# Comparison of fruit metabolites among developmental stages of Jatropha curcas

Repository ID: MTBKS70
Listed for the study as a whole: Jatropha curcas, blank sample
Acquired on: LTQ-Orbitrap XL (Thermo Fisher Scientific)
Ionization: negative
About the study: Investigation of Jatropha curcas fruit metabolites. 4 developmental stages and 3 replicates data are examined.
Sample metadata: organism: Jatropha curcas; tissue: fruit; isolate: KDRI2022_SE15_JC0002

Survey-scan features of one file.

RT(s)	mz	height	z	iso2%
1780	629.131	4.5e5	2	-
1787	171.102	2.2e5	-	-
1789	488.240	2.5e5	1	-
1789	288.998	1.5e5	-	-
1790	708.141	3.4e5	1	-
1790	463.209	1.6e5	1	-
1792	635.131	1.7e5	2	-
1792	636.139	1.7e5	2	-
1794	645.144	1.6e5	2	-
1795	661.248	2.6e5	1	-
1795	708.643	2.5e5	2	-
1797	327.209	4.1e5	-	-
1797	423.250	1.1e5	-	-
1799	229.144	2.9e5	1	-
1799	395.204	1.6e5	-	-
1800	507.280	8.8e5	1	-
1800	211.134	4.9e5	1	-
1800	677.423	2.7e5	1	-
1800	551.180	2.6e5	1	-
1800	1157.542	2.5e5	1	26
1800	239.128	1.3e5	-	-
1800	425.184	1.1e5	-	-
1802	761.459	8.9e5	1	11
1802	327.206	2.6e5	-	-
1802	327.230	1.6e5	-	-
1802	327.196	1.1e5	-	-
1802	327.237	1.1e5	-	-
1804	941.612	1.9e5	1	-
1807	119.035	4.0e5	-	-
1809	152.995	1.8e5	-	-
1810	743.326	2.0e5	1	-
1814	528.164	3.9e5	-	-
1817	1107.259	1.4e5	1	-
1817	465.224	1.1e5	-	-
1821	737.358	2.3e5	1	-
1826	479.227	5.1e5	1	-
1826	259.060	2.5e5	-	-
1828	661.274	1.7e5	-	-
1828	441.931	1.3e5	-	-
1828	277.035	1.2e5	-	-
